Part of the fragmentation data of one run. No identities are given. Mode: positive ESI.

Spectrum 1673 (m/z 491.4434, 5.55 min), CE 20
(111.0472,0.02),(111.0788,0.01),(123.0444,0.01),(125.0619,0.01),(137.0652,0.01),(139.0325,0.02),(149.1293,0.01),(167.1489,0.01),(211.1363,0.02),(225.1448,0.01),(235.8642,0.01),(252.1658,0.01),(253.1883,0.01),(270.2184,0.01),(286.2067,0.01),(295.2208,0.02),(367.1700,0.01),(491.4484,1.00)

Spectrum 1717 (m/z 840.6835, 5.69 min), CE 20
(121.1020,0.08),(135.1194,0.19),(184.0612,0.15),(184.0769,0.32),(262.2563,1.00),(263.2535,0.20),(642.5956,0.11),(642.6193,0.33),(643.5959,0.33),(660.6155,0.23),(660.6465,0.13),(661.6151,0.12),(661.6449,0.10),(662.6440,0.07),(822.6567,0.30),(822.7041,0.26),(823.6721,0.43),(823.7141,0.09)

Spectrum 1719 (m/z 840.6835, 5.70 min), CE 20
(107.0796,0.16),(184.0754,0.65),(262.2305,0.10),(262.2507,1.00),(263.2563,0.13),(280.2192,0.10),(630.6207,0.07),(642.5929,0.13),(642.6196,0.29),(643.6176,0.21),(644.6278,0.09),(660.6310,0.40),(661.6234,0.18),(661.6517,0.11),(822.6504,0.33),(822.6843,0.25),(823.6509,0.12),(823.6928,0.44)

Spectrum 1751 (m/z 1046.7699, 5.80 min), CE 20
(163.0607,0.05),(245.2204,0.04),(263.2314,0.11),(263.2453,0.07),(337.2693,0.87),(338.2667,0.10),(425.3917,0.71),(425.4077,0.63),(426.3842,0.11),(426.4051,0.29),(687.6295,1.00),(687.8324,0.12),(687.9521,0.04),(688.6224,0.34),(688.6688,0.05),(689.6243,0.10),(705.6332,0.33),(706.6255,0.15)

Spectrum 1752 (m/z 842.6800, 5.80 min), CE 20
(121.1041,0.05),(135.1172,0.08),(184.0732,0.34),(243.2073,0.04),(273.2450,0.08),(287.2692,0.06),(300.2888,0.03),(327.2896,0.06),(354.2474,0.03),(383.3498,0.29),(383.3690,1.00),(384.3666,0.55),(385.3705,0.04),(662.6452,0.12),(663.6672,0.04),(680.6748,0.04),(683.6893,0.10),(842.6812,0.05)

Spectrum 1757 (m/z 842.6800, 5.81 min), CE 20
(135.1183,0.09),(147.1149,0.06),(148.1168,0.10),(161.1291,0.05),(175.1501,0.05),(184.0746,0.29),(189.1673,0.05),(208.2044,0.08),(215.1788,0.05),(229.1990,0.05),(282.2664,0.04),(383.3606,1.00),(384.3716,0.41),(385.3786,0.04),(662.6342,0.22),(662.6548,0.08),(680.6409,0.05),(682.6885,0.07)

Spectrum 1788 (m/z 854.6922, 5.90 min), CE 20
(184.0750,0.18),(233.2202,0.23),(245.2325,0.11),(255.2078,0.28),(262.2516,1.00),(263.2564,0.18),(395.3560,0.18),(395.3747,0.31),(396.3648,0.19),(397.3779,0.44),(656.6348,0.31),(657.6376,0.27),(658.6191,0.22),(674.6464,0.75),(675.6428,0.16),(836.6966,0.54),(837.7098,0.66),(838.6901,0.13)

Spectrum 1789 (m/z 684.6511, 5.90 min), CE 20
(252.2691,0.13),(254.2827,0.14),(264.2733,0.24),(264.2875,0.16),(265.2535,0.31),(282.2787,0.96),(283.2652,0.08),(283.2834,0.43),(300.2943,0.23),(318.2992,0.08),(426.3810,0.10),(648.6312,0.31),(666.6326,0.91),(666.6625,0.67),(667.6339,0.90),(668.5724,0.56),(668.6348,0.10),(684.6606,1.00)

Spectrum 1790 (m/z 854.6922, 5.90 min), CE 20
(184.0711,0.32),(250.2492,0.21),(262.2536,1.00),(263.2488,0.11),(263.2604,0.15),(395.3589,0.21),(395.3751,0.11),(396.3810,0.10),(397.3578,0.11),(397.3788,0.35),(407.2806,0.10),(656.6385,0.44),(657.6246,0.14),(674.6438,0.44),(675.6522,0.19),(836.6618,0.10),(836.7109,0.35),(837.7192,0.20)

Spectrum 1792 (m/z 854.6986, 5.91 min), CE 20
(184.0730,0.10),(246.2346,0.14),(262.2530,1.00),(263.2461,0.10),(263.2623,0.06),(280.2654,0.06),(395.3610,0.08),(397.3812,0.89),(398.3931,0.09),(656.6379,0.37),(657.6279,0.07),(658.6523,0.07),(674.6224,0.13),(674.6447,0.30),(675.6533,0.12),(836.6954,0.27),(837.7104,0.16),(838.6884,0.08)

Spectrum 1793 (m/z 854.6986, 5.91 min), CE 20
(161.1342,0.07),(184.0681,0.10),(262.2513,0.84),(263.2725,0.08),(280.2625,0.08),(394.4235,0.06),(397.3820,1.00),(398.3757,0.07),(656.6281,0.31),(657.6262,0.09),(658.6592,0.07),(674.6235,0.21),(674.6533,0.17),(675.6519,0.13),(836.6948,0.38),(837.6912,0.20),(837.7279,0.08),(838.6841,0.07)

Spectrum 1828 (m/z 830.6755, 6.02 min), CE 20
(109.0296,0.02),(137.1409,0.03),(139.1479,0.02),(255.2094,0.09),(256.2121,0.02),(273.2352,0.03),(311.2737,0.04),(383.2809,0.03),(395.3670,0.19),(396.3690,0.07),(397.3814,0.04),(401.2715,0.03),(401.2923,0.03),(687.6284,0.27),(688.6310,1.00),(689.6335,0.28),(690.6213,0.03),(690.6501,0.02)

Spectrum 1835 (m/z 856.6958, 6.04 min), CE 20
(135.1194,0.06),(161.1305,0.07),(184.0717,0.70),(185.0782,0.12),(193.1904,0.20),(203.1807,0.08),(207.1423,0.07),(397.3844,1.00),(398.3822,0.35),(676.6390,0.11),(676.6686,0.07),(677.6602,0.09),(677.6835,0.07),(678.6691,0.13),(694.6464,0.12),(696.6702,0.08),(768.6604,0.18),(856.6858,0.26)

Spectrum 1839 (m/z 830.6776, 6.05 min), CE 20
(109.1016,0.05),(123.1130,0.05),(139.1440,0.04),(139.1514,0.03),(163.1500,0.04),(255.2105,0.13),(256.2123,0.03),(297.2589,0.04),(311.2709,0.05),(395.3675,0.27),(396.3694,0.07),(401.2847,0.04),(687.6241,0.23),(688.6308,1.00),(689.6147,0.14),(689.6440,0.17),(690.6011,0.03),(690.6412,0.05)

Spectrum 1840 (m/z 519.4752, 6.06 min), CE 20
(111.0402,0.01),(127.0392,0.03),(135.1116,0.01),(139.0451,0.01),(184.1102,0.01),(211.1264,0.01),(253.1809,0.01),(267.1873,0.01),(267.2022,0.01),(267.9223,0.01),(281.2206,0.01),(295.2241,0.01),(309.2484,0.01),(323.2594,0.01),(338.2857,0.01),(465.2474,0.01),(477.3876,0.02),(519.4763,1.00)

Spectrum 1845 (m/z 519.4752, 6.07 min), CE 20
(111.0099,0.02),(139.1084,0.03),(183.0992,0.01),(184.0976,0.01),(195.1001,0.01),(239.1509,0.01),(240.1781,0.01),(253.1832,0.02),(267.1973,0.01),(279.1906,0.01),(280.1977,0.02),(281.2180,0.01),(312.8139,0.01),(379.3194,0.01),(421.3696,0.02),(492.4848,0.01),(509.5634,0.01),(519.4764,1.00)

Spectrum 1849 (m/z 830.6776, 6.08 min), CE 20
(139.1494,0.07),(149.1334,0.05),(173.1297,0.04),(215.1792,0.02),(243.2093,0.03),(255.2130,0.18),(256.2150,0.04),(311.2620,0.04),(311.2792,0.05),(312.2691,0.08),(395.3401,0.04),(395.3669,0.26),(396.3634,0.11),(401.2910,0.07),(687.6277,0.29),(688.6290,1.00),(689.6313,0.31),(690.6329,0.04)

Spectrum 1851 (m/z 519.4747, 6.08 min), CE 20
(111.0028,0.01),(126.0319,0.01),(127.0394,0.01),(128.0484,0.01),(139.0432,0.01),(187.9178,0.01),(195.0937,0.01),(195.1102,0.01),(197.1139,0.01),(211.1356,0.01),(239.1562,0.02),(239.1692,0.01),(281.2071,0.01),(295.2283,0.02),(308.2294,0.02),(308.2758,0.01),(379.3111,0.01),(519.4754,1.00)

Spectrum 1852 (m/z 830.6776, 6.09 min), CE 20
(107.0864,0.03),(109.1025,0.04),(123.1183,0.06),(139.1505,0.07),(147.1199,0.05),(161.1353,0.04),(255.1980,0.12),(255.2160,0.07),(311.2722,0.07),(395.3651,0.45),(396.3672,0.13),(397.3781,0.05),(401.2860,0.04),(687.6259,0.24),(687.6549,0.06),(688.6328,1.00),(689.6370,0.38),(690.6331,0.04)

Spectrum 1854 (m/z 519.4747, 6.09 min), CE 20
(109.0677,0.01),(111.0054,0.02),(112.0076,0.01),(121.1036,0.01),(123.1206,0.01),(149.0878,0.01),(167.0767,0.01),(198.1247,0.01),(247.0411,0.02),(338.2714,0.01),(366.3335,0.01),(393.3500,0.01),(408.3239,0.01),(435.4174,0.01),(449.4016,0.02),(503.3229,0.01),(509.5091,0.01),(519.4750,1.00)

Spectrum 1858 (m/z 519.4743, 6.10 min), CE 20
(105.0708,0.01),(107.0929,0.01),(113.9349,0.01),(123.0412,0.02),(125.0668,0.01),(151.0750,0.01),(167.0704,0.01),(167.1127,0.08),(177.9853,0.01),(211.1784,0.01),(219.1156,0.01),(240.1671,0.01),(253.1721,0.02),(267.1862,0.01),(281.2062,0.02),(337.2772,0.02),(379.3282,0.01),(519.4758,1.00)

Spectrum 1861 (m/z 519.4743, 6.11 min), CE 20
(112.0105,0.02),(125.0553,0.02),(149.1268,0.04),(159.1170,0.03),(168.0817,0.02),(175.1413,0.02),(181.1142,0.02),(197.1312,0.03),(210.1181,0.02),(212.1340,0.02),(223.1332,0.02),(225.1395,0.01),(245.0287,0.02),(246.0273,0.01),(281.2152,0.04),(379.3314,0.02),(517.6600,0.02),(519.4803,1.00)

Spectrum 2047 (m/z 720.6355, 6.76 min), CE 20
(107.0853,0.36),(109.0998,0.29),(111.1194,0.27),(123.1193,0.35),(135.1200,0.29),(149.1340,0.28),(163.1510,0.37),(173.1354,0.28),(187.1481,0.52),(203.1467,0.30),(299.2356,0.35),(335.2427,0.66),(335.2618,0.37),(336.2682,0.30),(423.3593,0.67),(425.4014,0.63),(685.6061,0.67),(686.6235,1.00)

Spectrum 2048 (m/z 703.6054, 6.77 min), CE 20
(109.1020,0.50),(119.0842,0.41),(121.0993,0.58),(122.1106,0.24),(123.1118,0.23),(133.1024,0.39),(137.1263,0.32),(147.1190,0.24),(149.1357,0.42),(160.1068,0.54),(162.1290,0.38),(162.1393,0.22),(163.1475,1.00),(205.1889,0.28),(380.3182,0.72),(423.3766,0.46),(522.4222,0.26),(703.6034,0.78)

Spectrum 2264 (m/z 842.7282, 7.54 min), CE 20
(107.0822,0.09),(211.2042,0.12),(235.2095,0.13),(245.2234,0.19),(261.2222,0.67),(545.4294,0.13),(545.4650,0.40),(546.4551,0.11),(547.4733,1.00),(547.4969,0.20),(548.4859,0.33),(549.4651,0.21),(569.4387,0.15),(569.4642,0.11),(597.4872,0.60),(598.4822,0.36),(807.6826,0.11),(842.7171,0.26)

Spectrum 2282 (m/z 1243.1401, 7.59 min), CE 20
(149.0977,0.02),(335.2645,0.01),(347.2566,0.16),(348.2681,0.04),(431.3803,0.02),(431.4082,0.01),(602.6530,0.01),(613.4534,0.01),(613.5590,1.00),(614.5211,0.10),(614.5590,0.34),(615.5734,0.05),(630.5825,0.37),(631.5892,0.14),(632.5908,0.02),(1195.8154,0.02)

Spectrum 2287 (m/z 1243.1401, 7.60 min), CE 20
(347.2550,0.16),(347.2701,0.09),(348.2417,0.06),(348.2694,0.03),(431.3751,0.03),(431.3968,0.04),(432.3970,0.01),(581.2403,0.01),(613.4661,0.01),(613.5573,1.00),(614.5524,0.48),(615.5624,0.11),(630.2094,0.01),(630.5175,0.03),(630.5815,0.45),(631.5878,0.17),(632.5955,0.01)

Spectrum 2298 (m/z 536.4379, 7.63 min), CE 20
(105.0727,0.41),(119.0818,0.31),(119.0873,0.84),(123.1186,0.30),(144.0942,0.30),(145.1029,0.90),(147.1142,0.37),(157.1002,0.42),(159.1217,0.41),(171.1146,0.31),(177.1659,0.34),(183.1209,0.30),(197.1373,0.45),(211.1525,0.38),(224.1510,1.00),(237.1615,0.34),(267.2177,0.94),(444.3761,0.70)

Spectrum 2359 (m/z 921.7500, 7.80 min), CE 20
(109.1027,0.33),(123.1161,0.30),(247.3038,0.27),(318.2605,0.39),(477.3860,0.20),(595.4666,0.19),(596.4587,0.29),(597.4897,0.95),(598.4935,0.34),(623.5179,0.87),(624.4966,0.27),(625.4889,0.32),(625.5142,1.00),(626.5236,0.49),(627.5336,0.56),(709.5886,0.37),(903.7197,0.74),(904.7192,0.36)

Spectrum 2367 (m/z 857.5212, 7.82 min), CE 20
(244.0342,0.04),(246.0341,0.02),(247.0432,0.01),(310.0128,0.01),(312.0114,0.01),(314.1080,0.03),(450.1398,0.01),(515.2048,0.01),(559.4752,0.01),(561.4824,0.02),(610.5342,0.01),(640.0978,0.01),(719.3878,0.01),(838.5148,0.01),(839.5493,0.01),(855.5161,0.15),(855.5569,0.04),(857.5180,1.00)

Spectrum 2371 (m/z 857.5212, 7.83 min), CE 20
(101.0595,0.01),(145.0976,0.01),(242.0349,0.01),(244.0168,0.01),(244.0354,0.03),(246.0386,0.03),(310.0121,0.01),(312.0202,0.01),(314.0923,0.01),(380.1563,0.01),(431.8819,0.01),(590.6884,0.01),(667.4590,0.01),(855.2553,0.01),(855.3875,0.03),(855.4380,0.02),(855.5188,0.17),(857.5186,1.00)

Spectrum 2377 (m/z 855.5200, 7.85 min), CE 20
(244.0371,0.04),(246.0335,0.02),(309.9904,0.01),(310.0084,0.01),(311.9966,0.01),(312.0201,0.01),(312.1046,0.02),(313.1031,0.01),(314.1035,0.02),(378.0744,0.02),(381.1555,0.01),(391.0624,0.01),(445.1331,0.01),(516.2303,0.01),(599.5112,0.01),(637.3204,0.01),(716.6618,0.01),(855.5211,1.00)

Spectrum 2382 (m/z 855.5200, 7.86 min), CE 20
(175.9799,0.02),(186.1299,0.02),(202.9852,0.01),(244.0268,0.01),(244.0396,0.03),(246.0346,0.01),(311.0937,0.01),(312.0942,0.03),(314.0981,0.01),(375.0847,0.01),(378.0734,0.02),(379.0596,0.01),(448.1248,0.01),(645.5554,0.01),(685.8276,0.05),(771.6273,0.01),(817.6511,0.01),(855.5159,1.00)

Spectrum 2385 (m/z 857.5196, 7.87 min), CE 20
(105.1074,0.01),(203.1043,0.01),(244.0314,0.01),(246.0392,0.02),(247.0357,0.01),(310.0109,0.01),(312.0062,0.01),(312.0275,0.01),(312.0959,0.01),(313.0876,0.02),(379.0614,0.01),(398.0773,0.01),(516.2101,0.01),(583.2705,0.01),(855.4366,0.02),(855.5135,0.06),(855.5433,0.05),(857.5197,1.00)

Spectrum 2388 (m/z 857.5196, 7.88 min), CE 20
(244.0219,0.01),(244.0441,0.02),(246.0302,0.02),(310.9996,0.01),(312.0099,0.05),(314.0872,0.01),(314.1059,0.01),(316.8643,0.01),(367.0612,0.01),(421.1734,0.01),(435.1535,0.01),(444.1108,0.02),(516.2844,0.01),(681.1042,0.01),(700.3745,0.01),(855.4622,0.02),(855.5241,0.13),(857.5176,1.00)

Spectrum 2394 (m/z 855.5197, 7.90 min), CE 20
(151.0785,0.01),(163.1443,0.01),(175.9728,0.02),(243.9346,0.01),(244.0496,0.01),(246.0377,0.01),(285.3077,0.02),(312.0999,0.01),(313.1051,0.01),(314.0292,0.01),(314.0911,0.01),(378.0722,0.01),(497.4141,0.01),(545.2849,0.01),(579.5320,0.01),(610.4779,0.01),(840.5510,0.01),(855.5130,1.00)

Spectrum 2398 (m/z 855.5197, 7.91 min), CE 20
(113.0947,0.01),(215.1451,0.01),(244.0342,0.02),(244.0437,0.01),(246.0470,0.03),(310.0158,0.01),(314.1077,0.02),(380.1549,0.01),(410.3198,0.09),(429.4638,0.02),(446.1399,0.01),(514.2231,0.01),(553.5350,0.01),(567.5901,0.01),(583.2460,0.01),(586.3317,0.03),(766.9534,0.01),(855.5273,1.00)

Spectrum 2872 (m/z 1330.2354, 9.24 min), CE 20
(109.1010,0.03),(135.1175,0.02),(149.1347,0.04),(163.1474,0.05),(175.1436,0.03),(177.1673,0.05),(189.1658,0.05),(191.1806,0.06),(193.1923,0.02),(203.1805,0.04),(205.1983,0.04),(219.2148,0.03),(231.2052,0.06),(245.2277,0.03),(285.2547,0.05),(409.3817,1.00),(410.3875,0.25),(665.6227,0.09)

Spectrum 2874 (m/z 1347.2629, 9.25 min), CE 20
(149.1327,0.03),(163.1483,0.03),(177.1660,0.03),(189.1647,0.04),(191.1806,0.05),(203.1812,0.07),(205.1976,0.03),(217.1949,0.04),(219.2112,0.03),(231.2122,0.03),(285.2579,0.04),(299.2744,0.02),(409.3825,1.00),(410.3855,0.24),(665.5952,0.03),(665.6208,0.10),(666.6263,0.04),(682.6510,0.06)

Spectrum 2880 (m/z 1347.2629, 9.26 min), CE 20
(149.1325,0.03),(163.1497,0.03),(177.1654,0.05),(189.1649,0.04),(191.1794,0.05),(193.1929,0.02),(203.1793,0.06),(205.1961,0.04),(217.1961,0.04),(219.2131,0.04),(231.2105,0.02),(285.2567,0.03),(299.2721,0.02),(409.3816,1.00),(410.3856,0.24),(665.6221,0.11),(666.6238,0.05),(682.6487,0.08)

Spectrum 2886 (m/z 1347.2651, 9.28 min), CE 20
(135.1176,0.02),(149.1363,0.03),(163.1477,0.04),(177.1653,0.04),(189.1644,0.04),(191.1794,0.05),(203.1803,0.06),(205.1952,0.03),(217.1948,0.05),(219.2113,0.05),(231.2110,0.05),(285.2571,0.05),(299.2782,0.03),(409.3827,1.00),(410.3855,0.27),(665.6190,0.11),(666.6213,0.05),(682.6475,0.05)

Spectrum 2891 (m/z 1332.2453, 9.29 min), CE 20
(123.1185,0.05),(135.1181,0.05),(149.1326,0.09),(163.1456,0.04),(177.1648,0.08),(189.1655,0.09),(191.1804,0.06),(203.1792,0.10),(205.1930,0.05),(217.1943,0.07),(219.2111,0.07),(231.2110,0.06),(285.2592,0.06),(409.3821,1.00),(410.3847,0.55),(411.3892,0.08),(665.6143,0.09),(666.6265,0.08)

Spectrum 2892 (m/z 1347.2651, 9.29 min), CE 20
(123.1162,0.03),(149.1323,0.04),(177.1640,0.04),(189.1656,0.05),(191.1809,0.04),(193.1980,0.04),(203.1788,0.07),(205.1953,0.05),(217.1977,0.04),(219.2124,0.03),(231.2108,0.04),(285.2553,0.04),(409.3817,1.00),(410.3852,0.26),(665.6168,0.12),(666.6199,0.05),(682.6478,0.08),(683.6496,0.03)

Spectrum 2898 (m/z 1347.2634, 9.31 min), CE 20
(123.1208,0.03),(163.1483,0.03),(177.1661,0.05),(189.1646,0.05),(191.1807,0.06),(193.1956,0.03),(203.1809,0.06),(205.1960,0.03),(217.1948,0.05),(219.2131,0.03),(231.2125,0.03),(285.2570,0.04),(409.3820,1.00),(410.3846,0.27),(665.6201,0.15),(666.6253,0.05),(682.6459,0.06),(683.6493,0.03)

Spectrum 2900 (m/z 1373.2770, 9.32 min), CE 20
(109.1026,0.02),(149.1341,0.03),(177.1669,0.04),(189.1626,0.03),(191.1804,0.04),(193.1945,0.03),(203.1716,0.04),(203.1796,0.04),(217.1915,0.03),(219.2137,0.03),(231.2105,0.04),(285.2454,0.03),(409.3818,1.00),(410.3815,0.21),(665.6205,0.03),(691.6344,0.08),(708.6421,0.04),(708.6763,0.05)

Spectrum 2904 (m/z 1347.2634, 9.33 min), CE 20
(109.1014,0.04),(149.1329,0.04),(163.1503,0.04),(175.1479,0.04),(177.1629,0.04),(189.1632,0.04),(191.1812,0.07),(203.1800,0.08),(205.1958,0.04),(217.1932,0.06),(219.2133,0.06),(285.2570,0.04),(409.3824,1.00),(410.3827,0.29),(411.3892,0.03),(665.6226,0.10),(666.6236,0.07),(682.6545,0.04)

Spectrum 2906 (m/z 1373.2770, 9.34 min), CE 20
(135.1061,0.03),(163.1503,0.03),(177.1661,0.06),(189.1664,0.03),(191.1814,0.07),(203.1814,0.08),(217.1915,0.04),(219.2132,0.07),(231.2148,0.03),(257.1999,0.03),(285.2613,0.03),(409.3827,1.00),(410.3844,0.24),(665.6095,0.03),(691.6425,0.09),(708.6631,0.20),(709.6669,0.09),(1357.2507,0.03)

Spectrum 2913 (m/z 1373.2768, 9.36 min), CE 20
(123.1208,0.03),(149.1337,0.03),(163.1460,0.04),(177.1647,0.05),(189.1617,0.03),(191.1817,0.07),(193.1976,0.03),(203.1779,0.06),(205.1960,0.03),(217.1955,0.03),(219.2076,0.04),(285.2566,0.05),(299.2730,0.03),(409.3829,1.00),(410.3844,0.25),(691.6252,0.09),(692.6518,0.03),(708.6644,0.06)

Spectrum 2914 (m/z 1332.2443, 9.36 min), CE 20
(149.1345,0.06),(163.1496,0.07),(175.1496,0.04),(177.1632,0.06),(189.1631,0.07),(191.1806,0.06),(193.1982,0.04),(203.1824,0.09),(205.1962,0.05),(217.1978,0.07),(219.2113,0.06),(286.2693,0.04),(325.2910,0.06),(409.3817,1.00),(410.3850,0.56),(411.3959,0.07),(665.6216,0.05),(666.6195,0.07)

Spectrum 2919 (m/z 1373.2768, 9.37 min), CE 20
(149.1315,0.05),(177.1669,0.06),(189.1642,0.04),(191.1775,0.03),(193.1973,0.04),(203.1754,0.03),(203.1847,0.05),(205.1917,0.05),(231.2155,0.03),(257.2256,0.03),(285.2538,0.03),(409.3823,1.00),(410.3850,0.29),(665.5967,0.03),(691.6349,0.09),(691.6599,0.04),(708.6567,0.10),(709.6648,0.04)

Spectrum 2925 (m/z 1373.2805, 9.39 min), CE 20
(109.1003,0.03),(123.1211,0.03),(177.1647,0.04),(189.1665,0.03),(191.1796,0.05),(193.1973,0.03),(203.1762,0.04),(203.1871,0.03),(217.1969,0.05),(231.2080,0.04),(271.2215,0.03),(285.2556,0.03),(409.3831,1.00),(410.3842,0.25),(691.6439,0.06),(692.6335,0.03),(708.6641,0.10),(709.6734,0.08)

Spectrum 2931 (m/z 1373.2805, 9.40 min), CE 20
(109.1034,0.03),(137.1346,0.03),(149.1306,0.05),(175.1521,0.03),(177.1622,0.06),(189.1649,0.04),(191.1798,0.03),(193.1951,0.05),(203.1783,0.07),(219.2126,0.04),(231.2068,0.05),(285.2546,0.03),(299.2749,0.03),(409.3810,1.00),(410.3835,0.24),(682.6495,0.03),(691.6414,0.12),(708.6611,0.10)

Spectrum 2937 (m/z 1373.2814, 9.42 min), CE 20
(123.1118,0.07),(135.1138,0.04),(149.1308,0.03),(189.1606,0.04),(191.1786,0.04),(193.1898,0.06),(203.1832,0.13),(205.1940,0.05),(219.2131,0.06),(245.2206,0.04),(270.2265,0.07),(409.3805,1.00),(410.3872,0.28),(665.6117,0.04),(691.6511,0.10),(708.6628,0.17),(709.6682,0.05),(1230.3572,0.03)

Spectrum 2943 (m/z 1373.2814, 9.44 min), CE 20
(109.0962,0.09),(109.1071,0.04),(163.1508,0.07),(177.1620,0.07),(189.1627,0.04),(191.1781,0.03),(203.1812,0.10),(217.1962,0.05),(219.2061,0.04),(231.2091,0.04),(271.2538,0.03),(285.2587,0.04),(313.2871,0.05),(409.3813,1.00),(410.3859,0.27),(691.6417,0.10),(708.6759,0.22),(709.6851,0.05)

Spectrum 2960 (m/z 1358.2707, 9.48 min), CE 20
(121.1020,0.02),(123.1186,0.02),(149.1339,0.02),(177.1637,0.03),(191.1791,0.04),(203.1797,0.06),(205.1902,0.02),(205.1991,0.02),(217.1953,0.03),(219.2102,0.03),(231.2146,0.04),(245.2265,0.01),(299.2739,0.05),(339.3056,0.01),(367.3260,0.02),(423.3983,1.00),(424.4001,0.22),(425.4004,0.03)

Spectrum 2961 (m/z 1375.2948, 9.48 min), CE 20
(109.1000,0.01),(125.1328,0.01),(163.1479,0.02),(177.1664,0.03),(189.1681,0.01),(193.1957,0.02),(203.1789,0.07),(205.1980,0.02),(217.1951,0.03),(219.2110,0.03),(231.2096,0.02),(299.2735,0.05),(339.2857,0.02),(423.3968,1.00),(424.4010,0.29),(425.4126,0.01),(696.6637,0.07),(697.6699,0.02)

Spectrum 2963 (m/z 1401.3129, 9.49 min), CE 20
(163.1458,0.02),(177.1674,0.02),(203.1747,0.02),(203.1839,0.02),(205.0512,0.03),(217.1982,0.03),(219.2099,0.03),(231.2088,0.02),(299.2593,0.02),(299.2771,0.04),(423.2749,0.02),(423.3978,1.00),(424.4041,0.18),(425.4017,0.02),(722.6526,0.04),(722.6849,0.08),(723.6831,0.04),(1385.3203,0.02)

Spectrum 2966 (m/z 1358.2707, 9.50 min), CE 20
(109.0955,0.02),(123.1191,0.03),(135.1166,0.03),(149.1348,0.02),(163.1465,0.02),(177.1633,0.02),(191.1854,0.02),(203.1815,0.08),(205.1971,0.03),(217.1970,0.04),(219.2127,0.04),(231.2108,0.02),(271.2281,0.02),(299.2751,0.04),(339.3051,0.02),(423.3981,1.00),(424.4008,0.26),(425.3972,0.02)

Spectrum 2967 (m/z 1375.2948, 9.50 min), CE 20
(109.1023,0.02),(163.1484,0.02),(177.1635,0.02),(191.1779,0.03),(203.1810,0.05),(205.1966,0.02),(217.1956,0.02),(219.2130,0.03),(231.2104,0.02),(233.2281,0.02),(245.2276,0.02),(299.2711,0.05),(423.3529,0.02),(423.3972,1.00),(424.4016,0.25),(425.4083,0.02),(696.6273,0.02),(696.6653,0.04)

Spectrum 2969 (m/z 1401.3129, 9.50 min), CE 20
(123.1166,0.02),(149.1340,0.01),(177.1629,0.03),(189.1642,0.02),(191.1768,0.02),(191.1850,0.02),(193.1982,0.03),(203.1812,0.04),(217.1964,0.02),(219.2109,0.02),(299.2718,0.04),(423.3976,1.00),(424.3904,0.17),(424.4081,0.12),(425.4021,0.02),(722.6785,0.08),(722.7048,0.02),(723.6916,0.04)

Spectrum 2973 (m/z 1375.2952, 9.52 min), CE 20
(123.1156,0.02),(163.1489,0.02),(177.1620,0.02),(191.1795,0.03),(193.1960,0.02),(203.1783,0.05),(205.1991,0.02),(217.1972,0.02),(219.2102,0.03),(231.2079,0.02),(245.2176,0.01),(274.2810,0.01),(299.2726,0.04),(423.3978,1.00),(424.4009,0.28),(425.4072,0.02),(696.6628,0.04),(697.6662,0.02)

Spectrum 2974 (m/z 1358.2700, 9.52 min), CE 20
(109.1026,0.02),(123.1193,0.02),(149.1340,0.02),(163.1473,0.02),(177.1651,0.03),(189.1675,0.02),(191.1788,0.04),(203.1713,0.03),(203.1821,0.03),(205.2011,0.02),(217.2006,0.02),(219.2096,0.03),(231.2038,0.02),(245.2275,0.02),(299.2649,0.05),(423.3976,1.00),(424.4006,0.28),(425.4042,0.02)

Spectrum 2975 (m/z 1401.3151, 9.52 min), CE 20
(149.1315,0.02),(177.1672,0.02),(189.1678,0.02),(191.1784,0.02),(193.1980,0.03),(203.1783,0.04),(207.2090,0.01),(217.1953,0.02),(219.2159,0.02),(231.2151,0.01),(257.2321,0.01),(271.2423,0.02),(299.2754,0.03),(423.3982,1.00),(424.4028,0.24),(425.3978,0.01),(722.6810,0.10),(723.6804,0.07)

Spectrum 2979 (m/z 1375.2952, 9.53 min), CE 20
(109.1020,0.02),(123.1190,0.02),(149.1328,0.02),(177.1636,0.04),(191.1799,0.03),(193.1967,0.02),(203.1819,0.06),(205.2006,0.02),(219.2098,0.04),(231.2120,0.02),(245.2264,0.02),(271.2429,0.02),(299.2619,0.02),(299.2727,0.03),(423.3972,1.00),(424.3997,0.26),(425.3913,0.03),(696.6642,0.06)

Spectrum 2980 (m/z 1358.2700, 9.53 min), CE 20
(109.1001,0.02),(123.1184,0.02),(135.1161,0.02),(149.1351,0.02),(163.1511,0.03),(177.1623,0.03),(191.1796,0.04),(203.1691,0.02),(203.1786,0.06),(205.1946,0.03),(217.1909,0.03),(219.2147,0.04),(231.2146,0.03),(245.2254,0.02),(299.2725,0.05),(423.3987,1.00),(424.4031,0.25),(425.4105,0.02)

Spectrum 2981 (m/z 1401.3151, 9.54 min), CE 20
(123.1155,0.02),(125.1329,0.02),(137.1338,0.02),(149.1335,0.02),(177.1671,0.02),(191.1798,0.02),(203.1803,0.06),(217.1975,0.02),(219.2076,0.02),(245.2259,0.04),(299.2706,0.04),(300.2838,0.03),(423.3522,0.02),(423.3970,1.00),(424.3987,0.27),(425.4096,0.02),(722.6824,0.11),(723.6861,0.03)

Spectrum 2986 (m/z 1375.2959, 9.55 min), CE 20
(149.1339,0.02),(163.1468,0.02),(177.1635,0.03),(189.1677,0.02),(191.1806,0.03),(193.1915,0.02),(203.1800,0.05),(205.1946,0.03),(217.1937,0.03),(219.2124,0.04),(231.2131,0.03),(245.2267,0.03),(259.2439,0.02),(299.2701,0.03),(423.3965,1.00),(424.4001,0.27),(696.6670,0.03),(697.6702,0.03)

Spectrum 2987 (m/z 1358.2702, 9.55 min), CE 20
(109.1017,0.04),(123.1078,0.02),(137.1357,0.02),(163.1481,0.04),(177.1672,0.02),(191.1772,0.02),(193.1966,0.02),(203.1813,0.08),(205.1931,0.04),(217.1993,0.03),(219.2123,0.04),(231.2104,0.03),(239.2286,0.02),(245.2227,0.03),(299.2737,0.05),(339.2933,0.02),(423.3971,1.00),(424.4007,0.23)

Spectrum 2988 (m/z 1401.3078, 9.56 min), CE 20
(163.1453,0.02),(177.1636,0.02),(191.1805,0.02),(193.1967,0.04),(203.1800,0.06),(217.1973,0.04),(219.2131,0.03),(231.2151,0.04),(245.2265,0.02),(260.2433,0.02),(299.2771,0.05),(300.2935,0.02),(423.3515,0.02),(423.3976,1.00),(424.4017,0.31),(722.6648,0.07),(722.6913,0.05),(723.6774,0.04)

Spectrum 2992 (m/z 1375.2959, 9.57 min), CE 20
(109.1032,0.03),(121.0954,0.02),(149.1343,0.02),(163.1478,0.03),(177.1645,0.03),(191.1750,0.03),(193.1926,0.02),(203.1800,0.08),(205.1915,0.06),(217.1795,0.02),(217.1961,0.02),(219.2095,0.04),(231.2107,0.02),(245.2248,0.03),(299.2676,0.07),(423.3968,1.00),(424.3984,0.33),(696.6651,0.03)

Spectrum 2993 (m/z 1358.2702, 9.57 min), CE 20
(123.1148,0.03),(149.1311,0.02),(163.1505,0.04),(177.1660,0.03),(189.1594,0.02),(191.1802,0.06),(193.1884,0.02),(203.1765,0.08),(205.1806,0.02),(205.1973,0.03),(217.1971,0.03),(219.2097,0.05),(231.2124,0.03),(245.2189,0.02),(245.2330,0.02),(299.2708,0.07),(423.3969,1.00),(424.4003,0.31)

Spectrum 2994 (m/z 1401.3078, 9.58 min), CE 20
(137.1300,0.02),(177.1574,0.03),(191.1799,0.04),(193.1942,0.02),(203.1757,0.04),(205.1950,0.02),(217.1880,0.02),(217.2051,0.02),(219.2089,0.04),(231.2134,0.03),(299.2688,0.04),(300.2856,0.02),(423.3960,1.00),(424.3991,0.26),(425.4057,0.02),(722.6783,0.11),(722.7148,0.02),(723.6750,0.05)

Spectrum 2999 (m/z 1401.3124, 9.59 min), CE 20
(137.1282,0.02),(149.1329,0.03),(177.1624,0.03),(191.1781,0.02),(193.1911,0.02),(203.1814,0.03),(205.1917,0.02),(217.1916,0.02),(219.2053,0.02),(231.2133,0.02),(245.2303,0.02),(273.2596,0.02),(299.2662,0.04),(300.2831,0.02),(423.3959,1.00),(424.3998,0.24),(722.6827,0.16),(723.6818,0.04)

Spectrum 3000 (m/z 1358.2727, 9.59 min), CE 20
(109.1005,0.06),(121.1019,0.02),(149.1325,0.03),(163.1502,0.03),(177.1657,0.03),(191.1819,0.06),(193.1941,0.03),(203.1788,0.06),(205.1936,0.06),(217.1957,0.04),(219.2104,0.03),(231.2095,0.04),(245.2296,0.03),(299.2751,0.05),(341.3196,0.02),(367.3326,0.02),(423.3979,1.00),(424.4004,0.26)

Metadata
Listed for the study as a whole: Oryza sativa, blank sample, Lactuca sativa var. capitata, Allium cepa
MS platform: Waters Xevo G2 Q-Tof
Sample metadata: organism: Musa x paradisiaca; tissue: pericarp
Study: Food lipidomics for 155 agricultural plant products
